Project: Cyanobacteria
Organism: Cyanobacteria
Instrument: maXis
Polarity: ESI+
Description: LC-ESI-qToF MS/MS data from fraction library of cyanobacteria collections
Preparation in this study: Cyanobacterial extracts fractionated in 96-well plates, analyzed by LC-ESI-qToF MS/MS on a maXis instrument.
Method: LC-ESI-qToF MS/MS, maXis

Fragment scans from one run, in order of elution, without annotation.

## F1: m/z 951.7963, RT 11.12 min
m/z = 519.473 520.482 522.598 452.517 226.952 523.599 362.919 456.327 455.315 521.477 106.969 430.914 363.826 158.967 336.837 135.003 389.316 406.161
Abundance = 100 37 33 28 27 15 13 12 11 11 11 9 9 9 8 8 8 7

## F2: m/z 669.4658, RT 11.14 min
m/z = 669.464 362.929 430.920 226.953 158.965 498.902 265.965 536.799 640.931 294.936 635.883 270.005 533.374 664.419 660.802 645.413 494.102 640.427
Abundance = 100 18 17 15 5 5 5 4 4 4 4 4 4 3 3 3 3 3

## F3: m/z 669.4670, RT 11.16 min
m/z = 669.466 226.952 362.929 430.911 566.895 667.420 667.495 235.132 498.908 666.981 158.963 667.647 570.192 667.946 465.110 648.455 203.159 590.906
Abundance = 100 19 13 8 7 7 6 5 5 5 5 5 4 4 4 4 4 4

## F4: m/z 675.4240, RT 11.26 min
m/z = 675.427 146.120 158.963 641.001 401.932 504.450 355.944 243.949 540.871 358.242 538.478 270.970 304.191 296.943 362.920 394.389 603.378 672.022
Abundance = 100 16 13 11 11 11 10 9 9 9 8 8 8 8 8 8 8 8

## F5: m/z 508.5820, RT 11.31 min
m/z = 508.582 469.328 284.296 270.325 505.325 228.228 470.333 505.290 202.929 399.340 439.154 506.578 415.378 504.167 326.710 503.770 162.940 166.996
Abundance = 100 7 6 6 5 5 4 4 4 4 4 3 3 3 3 3 3 3

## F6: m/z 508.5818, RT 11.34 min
m/z = 508.580 469.327 505.300 505.429 506.568 209.122 257.269 371.160 506.479 184.888 495.527 256.262 284.329 414.773 254.283 256.303 242.921 467.490
Abundance = 100 6 5 4 4 4 3 3 3 3 3 3 3 3 3 3 2 2

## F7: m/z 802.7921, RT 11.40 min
m/z = 226.949 498.898 430.912 158.968 566.885 522.606 799.670 402.396 774.867 596.855 147.119 303.158 369.209 200.952 174.940 499.900 534.523 587.450
Abundance = 100 30 28 22 16 15 14 12 12 11 10 10 10 10 10 10 10 10

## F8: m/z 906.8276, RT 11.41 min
m/z = 226.952 770.845 702.857 430.918 634.879 566.890 838.823 158.963 904.599 903.552 362.928 635.874 352.943 294.945 465.205 479.111 530.849 774.447
Abundance = 100 32 29 24 23 20 19 18 18 15 14 13 13 12 12 11 11 11

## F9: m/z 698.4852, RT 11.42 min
m/z = 226.952 698.484 430.910 362.932 566.887 634.874 696.609 635.878 497.932 262.188 409.163 135.057 664.408 473.162 227.961 657.803 498.901 107.965
Abundance = 100 40 34 28 27 15 14 12 11 9 9 9 9 9 8 8 8 8

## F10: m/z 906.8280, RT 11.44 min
m/z = 226.952 430.914 702.858 770.847 362.929 634.873 904.667 566.887 906.820 328.245 638.918 703.874 520.241 576.272 147.115 311.314 431.926 871.276
Abundance = 100 31 29 29 28 20 16 14 13 12 12 11 10 10 10 10 10 10

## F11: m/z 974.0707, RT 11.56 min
m/z = 494.565 226.951 495.567 362.923 702.862 430.911 838.829 496.570 466.532 770.842 634.874 158.963 294.937 363.928 522.593 107.971 567.891 906.846
Abundance = 100 58 46 20 17 13 12 11 10 9 9 8 8 7 7 6 6 6

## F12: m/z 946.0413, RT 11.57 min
m/z = 466.534 467.542 226.952 468.538 522.606 216.926 430.919 331.885 336.932 494.566 301.179 460.990 237.116 158.974 353.129 464.989 456.855 699.336
Abundance = 100 38 20 12 11 11 10 8 8 8 8 7 7 7 7 7 7 7

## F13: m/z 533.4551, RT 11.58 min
m/z = 533.451 226.951 398.363 352.358 158.965 292.041 531.434 270.318 531.385 530.466 247.057 475.505 498.897 353.352 399.372 200.213 150.127 352.830
Abundance = 100 14 7 4 4 3 3 3 3 3 3 3 3 3 3 3 3 3

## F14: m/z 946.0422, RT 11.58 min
m/z = 466.531 467.533 226.949 468.540 158.966 362.922 549.291 522.593 495.566 296.938 430.963 809.893 132.983 941.634 753.127 472.896 815.554 609.807
Abundance = 100 23 19 18 13 11 9 8 7 7 6 6 6 6 6 6 6 5

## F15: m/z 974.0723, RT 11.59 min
m/z = 494.564 226.951 495.566 362.926 430.915 838.839 634.883 770.853 158.963 702.858 703.861 496.575 294.936 566.899 466.530 906.829 228.963 458.881
Abundance = 100 51 32 27 20 19 19 18 14 14 11 10 10 9 8 8 8 8

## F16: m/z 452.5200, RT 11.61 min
m/z = 452.515 261.033 383.010 146.114 218.932 319.007 449.368 187.036 284.718 298.312 178.982 189.094 227.248 448.142 257.289 216.925 274.802 424.401
Abundance = 100 11 9 8 7 7 7 6 6 6 6 6 6 6 6 6 6 6

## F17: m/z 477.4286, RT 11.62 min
m/z = 256.262 477.428 228.232 475.322 158.965 257.271 420.670 474.286 229.230 379.249 474.915 187.023 340.403 121.100 355.905 242.914 384.819 475.818
Abundance = 100 57 30 29 21 19 15 14 13 12 12 12 12 11 11 11 11 11

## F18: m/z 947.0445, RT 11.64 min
m/z = 466.533 467.535 226.950 468.535 158.967 409.199 133.990 933.580 480.536 943.657 186.091 269.968 770.837 290.771 336.928 944.663 733.337 430.910
Abundance = 100 42 26 19 9 6 6 6 6 6 6 6 6 6 6 6 5 5

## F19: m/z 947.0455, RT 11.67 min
m/z = 466.535 467.537 226.953 468.533 430.912 362.930 158.966 504.244 273.183 277.167 468.946 519.242 440.149 472.928 227.964 294.945 243.139 119.010
Abundance = 100 38 17 11 8 7 6 6 6 6 6 5 5 5 5 5 5 5

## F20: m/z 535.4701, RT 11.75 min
m/z = 535.470 533.453 226.951 532.545 158.966 532.862 492.550 532.348 362.922 533.327 265.960 252.275 312.326 193.156 352.353 294.315 533.835 391.167
Abundance = 100 25 19 8 8 7 6 5 5 5 5 4 4 4 4 4 4 3

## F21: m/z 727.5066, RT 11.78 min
m/z = 727.497 226.951 685.441 686.433 362.922 430.900 216.922 252.878 320.857 629.389 667.118 687.443 725.689 466.522 391.115 420.891 537.730 543.996
Abundance = 100 39 23 21 17 14 11 11 11 11 10 10 10 10 9 9 9 9

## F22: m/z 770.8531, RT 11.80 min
m/z = 226.951 498.901 566.889 158.962 362.927 430.911 431.919 634.869 118.160 432.905 770.848 363.936 207.819 766.732 294.935 265.964 437.168 494.547
Abundance = 100 53 45 34 25 25 21 13 10 9 9 9 8 8 8 7 7 7

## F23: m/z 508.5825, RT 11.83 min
m/z = 508.580 256.301 371.170 242.255 259.279 506.554 256.266 505.320 223.140 211.141 372.417 449.238 505.482 142.087 258.280 289.314 505.517 242.924
Abundance = 100 4 3 2 2 2 2 2 2 2 2 2 2 2 2 2 2 2

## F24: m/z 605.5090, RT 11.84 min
m/z = 535.468 536.471 537.470 235.134 603.407 282.319
Abundance = 100 47 12 7 6 3

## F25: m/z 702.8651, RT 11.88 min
m/z = 226.951 430.913 566.890 362.928 158.965 498.895 227.954 699.483 700.486 698.988 207.233 466.539 118.867 199.070 362.989 110.029 699.775 700.013
Abundance = 100 73 37 34 34 23 19 19 18 17 16 15 13 12 12 12 12 11

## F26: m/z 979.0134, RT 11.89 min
m/z = 466.535 467.535 226.951 468.541 703.180 704.170 706.185 362.935 643.144 705.178 844.563 702.850 343.063 770.853 430.913 634.866 478.476 618.161
Abundance = 100 52 31 17 10 9 9 8 7 7 6 6 5 5 5 5 5 5

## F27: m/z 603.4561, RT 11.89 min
m/z = 535.469 536.474 235.129 430.906 263.162 601.531 601.332 226.949 333.239 312.727 158.964 294.944 178.148 537.476 236.135 531.547 403.220 567.141
Abundance = 100 48 19 9 7 6 6 6 5 5 5 5 5 5 5 5 5 5

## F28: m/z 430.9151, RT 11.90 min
m/z = 226.952 158.964 252.879 428.318 227.954 429.323 260.233 98.116 134.099 196.111 294.942 157.003 228.957 362.936
Abundance = 100 52 11 7 6 6 6 5 5 4 4 4 4 4

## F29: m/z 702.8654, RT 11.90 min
m/z = 226.952 430.916 362.927 158.965 698.987 566.884 498.903 466.539 495.261 637.376 294.940 670.479 229.056 454.919 227.958 529.911 222.986 700.424
Abundance = 100 77 39 37 32 26 26 13 12 11 11 9 9 9 9 8 8 8

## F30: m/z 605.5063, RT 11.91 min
m/z = 535.470 235.130 536.475 603.408 605.501 226.955 236.133 520.570 282.316 538.481 537.481 573.334 180.082 321.236 369.150 362.281 374.365 490.531
Abundance = 100 64 48 23 17 17 14 14 11 11 11 9 9 9 9 8 8 8
